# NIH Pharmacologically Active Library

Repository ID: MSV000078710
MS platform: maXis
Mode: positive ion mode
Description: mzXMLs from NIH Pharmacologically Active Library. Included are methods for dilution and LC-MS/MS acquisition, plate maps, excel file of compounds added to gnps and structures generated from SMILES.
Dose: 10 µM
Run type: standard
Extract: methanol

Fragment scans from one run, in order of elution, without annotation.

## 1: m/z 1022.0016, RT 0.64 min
**over 10%** 943.9863,904.1884,983.9742,944.9979,825.9670,740.6559,329.9044,448.8923,962.5024,681.5931

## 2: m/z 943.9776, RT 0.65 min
**over 10%** 650.6908,556.8073,361.1681,605.7440,881.5833,433.8190,778.0662,772.3415,436.8673,778.4826

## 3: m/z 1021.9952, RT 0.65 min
**over 10%** 944.0020,803.0476,402.9919,767.0073,805.1359,949.6225,812.2224,830.9751,944.0858,922.0103

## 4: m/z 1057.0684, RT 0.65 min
**over 10%** 136.0741,943.9951,944.9885,771.1472,249.1146,140.0364,389.8355,551.6904,509.8461,140.0650

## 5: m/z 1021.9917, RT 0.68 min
**over 10%** 943.9899,943.8898,681.1885,782.9482,578.7220,814.6404,944.1039,944.9786,945.0216,773.0993

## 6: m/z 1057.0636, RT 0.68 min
**over 10%** 943.9893,136.0722,692.5813,944.9813,149.0451,1055.0808,946.0129,350.8071,140.0649,374.8637

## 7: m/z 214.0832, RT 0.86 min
**over 10%** 120.9545,149.9040,101.0040,152.9460,195.9153,169.1345,104.9551,136.0750,168.9685,203.9414

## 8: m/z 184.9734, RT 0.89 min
**over 10%** 97.9677,133.9795,131.0948,98.9763,120.9610,78.0615,141.9580,91.0486,116.9752,114.9540

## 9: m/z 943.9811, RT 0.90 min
**over 10%** 436.9044,557.7325,632.7609,840.0300,107.9699,749.7518,760.2689,161.9740,902.0115,273.0684

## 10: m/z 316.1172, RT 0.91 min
**over 10%** 260.0561,101.0144,197.0820,154.0157,180.0792,107.0494,152.9460,105.8727,113.0055,99.0001

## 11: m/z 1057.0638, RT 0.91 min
**over 10%** 943.9969,136.0750,205.0828,944.1951,847.9924,944.9853,517.7727,114.1041,699.3967,494.1132

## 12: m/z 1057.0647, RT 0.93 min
**over 10%** 943.9713,136.0694,137.0764,464.8032,1020.9345,944.9648,530.1104,691.8063,944.0796,1031.8195

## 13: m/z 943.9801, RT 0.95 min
**over 10%** 943.9886,481.4270,519.9536,514.5125,460.8549,678.7074,597.7316,284.9266,497.6591,366.1396

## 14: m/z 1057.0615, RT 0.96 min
**over 10%** 944.0002,136.0759,944.9586,763.2905,105.9669,161.0381,931.3224,507.8075,725.6526,797.4560

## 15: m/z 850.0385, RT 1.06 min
**over 10%** 808.0033,605.7193,840.5208,524.5842,464.8331,451.9299,313.9108,546.8109,811.1163,585.8640

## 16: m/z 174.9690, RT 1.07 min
**over 10%** 156.9621,120.9567,113.0161,174.9691,154.8523,138.9482,80.0026

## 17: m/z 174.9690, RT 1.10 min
**over 10%** 156.9616,106.9918,172.9899,174.9682,139.9565,168.0074

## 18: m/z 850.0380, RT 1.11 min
**over 10%** 808.0111,717.8723,215.9579,535.1309,616.7864,583.9913,570.7199,452.9628,595.7040,736.1672

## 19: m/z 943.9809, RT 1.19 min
**over 10%** 943.9861,507.5066,650.6392,209.0725,451.9675,476.8433,273.1110,217.0795,563.9731,890.9681

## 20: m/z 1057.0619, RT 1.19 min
**over 10%** 136.0700,944.0046,943.9503,944.9872,821.1174,750.6455,139.0443,820.0683,136.0285,137.0821

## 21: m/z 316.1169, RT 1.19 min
**over 10%** 260.0555,135.8359,286.0800,154.0155,135.1177,156.0085,121.0661,205.7674,230.0417,162.9455

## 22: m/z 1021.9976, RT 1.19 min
**over 10%** 944.0093,946.0365,158.9659,472.3554,749.1194,622.7618,945.0278,847.6270,161.0885,626.0244

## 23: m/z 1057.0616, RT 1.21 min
**over 10%** 943.9805,944.9961,139.0748,136.0717,827.4550,133.9818,137.0728,934.9457,319.9165,267.1963

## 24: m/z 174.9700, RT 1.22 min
**over 10%** 174.9720,107.0021,97.9552,173.0156,156.9590,139.9518,104.9877,138.9493,125.0826,138.9669

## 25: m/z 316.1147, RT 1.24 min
**over 10%** 260.0544,262.0556,154.0179,270.9249,133.0963,163.1108,244.0511,178.0550,204.9489,89.9108

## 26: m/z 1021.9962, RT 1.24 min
**over 10%** 943.9899,250.1774,549.7469,945.0028,331.7437,815.5039,946.0310,944.9233,853.7579,688.7677

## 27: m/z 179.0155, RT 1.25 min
**over 10%** 101.0012,149.0572,122.9371,137.0939,95.9757,100.9325

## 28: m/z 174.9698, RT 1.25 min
**over 10%** 156.9617,138.9475,87.0796,116.9731,119.0358,174.9704,120.9305,120.9513,124.9580,50.0780

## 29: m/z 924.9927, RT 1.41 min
**over 10%** 922.0097,923.0154,677.9750
**up to 10%** 789.9908,678.9800,453.9456,790.9915,565.9653,545.9588

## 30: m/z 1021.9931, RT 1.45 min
**over 10%** 944.0067,830.8016,100.9995,546.0286,487.0504,944.9993,725.5928,627.7236,743.9310,640.7714

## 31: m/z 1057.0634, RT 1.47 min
**over 10%** 943.9949,136.0704,944.9863,822.1389,604.0203,946.0183,600.9229,61.0360,704.6121,60.8868

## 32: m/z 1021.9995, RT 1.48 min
**over 10%** 943.9979,944.9940,522.8302,597.1620,945.9984,287.9245,247.9846,511.0822,594.7131,899.5560

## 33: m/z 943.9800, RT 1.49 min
**over 10%** 943.9874,765.8218,516.7676,847.9981,468.9831,697.4398,621.9228,617.1470,583.7361,665.9699

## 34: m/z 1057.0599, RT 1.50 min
**over 10%** 943.9836,136.0708,129.0629,226.9519,914.0308,153.9272,449.8080,140.0271,710.9294,945.2472

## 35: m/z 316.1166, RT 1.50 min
**over 10%** 316.1154,134.0923,227.8824,135.0807,260.0586,151.9531,314.1646,133.1077,313.9353,65.0354

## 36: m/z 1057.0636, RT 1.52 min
**over 10%** 136.0694,943.9915,141.0772,95.9074,944.0709,922.2206,870.7711,139.0842,944.0868,132.9011

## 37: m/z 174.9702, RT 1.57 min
**over 10%** 156.9625,106.9959,138.9478,139.0022,120.9480,114.0872,131.9713
**up to 10%** 156.9972

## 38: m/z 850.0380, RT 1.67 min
**over 10%** 808.0197,583.9573,593.7281,451.7735,604.9695,656.9908,732.6714,609.4328,655.9658,542.7825

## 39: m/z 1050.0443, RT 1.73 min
**over 10%** 129.0514,128.0722,130.0554,702.6804,615.8182,628.2383,693.6871,556.7134,628.1236,692.8276

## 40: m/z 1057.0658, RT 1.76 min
**over 10%** 943.9826,136.0729,944.9860,1012.4804,945.1313,708.8614,137.0729,946.0065,115.1078,675.9941

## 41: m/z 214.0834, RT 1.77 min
**over 10%** 136.0721,66.9432,169.9739,198.1084,138.9646,166.8922,138.9341,156.9772,208.8454,148.9649

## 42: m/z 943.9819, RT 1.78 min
**over 10%** 772.7010,321.0249,107.9658,206.1161,498.4723,603.8839,134.9929,583.7559,451.4985,384.8566

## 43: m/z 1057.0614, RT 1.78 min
**over 10%** 943.9927,136.0740,945.0193,944.9628,128.9251,853.7700,892.7880,758.7115,772.6678,138.0815

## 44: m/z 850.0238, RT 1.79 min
**over 10%** 807.9769,808.0567,457.7582,393.2856,686.4298,379.1187,676.9614,596.7200,598.2672,563.9738

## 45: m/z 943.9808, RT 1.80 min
**over 10%** 943.9857,553.9136,491.8777,570.7111,189.0865,813.8063,697.9194,845.9373,882.7721,578.0812

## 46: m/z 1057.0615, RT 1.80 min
**over 10%** 943.9959,136.0703,944.9846,114.1022,176.1772,942.7537,137.0777,945.1141,711.8171,945.0240

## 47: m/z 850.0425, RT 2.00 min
**over 10%** 808.0059,339.9399,808.0641,675.9830,391.9527,414.7437,491.4492,299.9156,628.6774,659.0390

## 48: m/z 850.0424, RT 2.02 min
**over 10%** 807.9868,809.0115,807.9962,635.9894,808.3181,417.8216,676.0860,809.9600,419.1490,388.9986

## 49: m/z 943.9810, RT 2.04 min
**over 10%** 513.4154,548.8413,631.7443,533.9614,745.0280,649.7203,195.0691,454.9427,770.9302,715.6813

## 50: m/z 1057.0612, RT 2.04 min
**over 10%** 943.9910,136.0730,313.0998,698.6382,945.0048,944.9552,107.9801,427.7579,83.0958,770.0021

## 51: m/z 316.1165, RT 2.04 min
**over 10%** 260.0579,105.0713,258.8647,108.0608,191.0508,205.0513,99.0000,169.0744,197.9205,135.0783

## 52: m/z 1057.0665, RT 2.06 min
**over 10%** 943.9850,945.0020,139.0066,137.0739,248.9099,136.0702,139.0489,786.7720,712.1284,305.9875

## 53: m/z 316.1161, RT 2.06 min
**over 10%** 260.0550,154.0135,119.0878,140.9683,130.0777,232.0383,306.8481,223.8945,230.0747,281.1523

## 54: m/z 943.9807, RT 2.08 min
**over 10%** 943.9800,882.4742,581.8665,126.0483,837.2855,702.6844,505.8263,665.3531,871.9985,609.7617

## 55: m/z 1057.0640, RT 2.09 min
**over 10%** 943.9900,136.0718,441.8897,789.2474,921.9992,250.9206,702.8269,135.0135,495.7466,93.0595

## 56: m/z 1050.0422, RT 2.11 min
**over 10%** 129.0508,944.0052,136.0726,921.9669,282.8907,852.1356,820.7925,945.0023,773.5691,445.0966

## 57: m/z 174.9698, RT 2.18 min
**over 10%** 174.9690,156.9611,120.9457,116.9795,138.9530,76.0140,122.9525,114.0850,121.0202
**up to 10%** 64.9791

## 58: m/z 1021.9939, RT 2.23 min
**over 10%** 943.9932,103.0632,722.6579,730.6523,772.6834,945.0203,752.8284,725.7861,767.9436,612.9263

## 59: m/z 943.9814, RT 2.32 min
**over 10%** 943.9838,442.4883,386.4703,259.0505,902.9733,555.3138,395.4590,603.7264,941.6089,775.9786

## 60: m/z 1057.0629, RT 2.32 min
**over 10%** 944.0013,944.9979,946.0137,768.1474,136.0707,578.8218,884.6219,794.4171,915.3785,557.7367
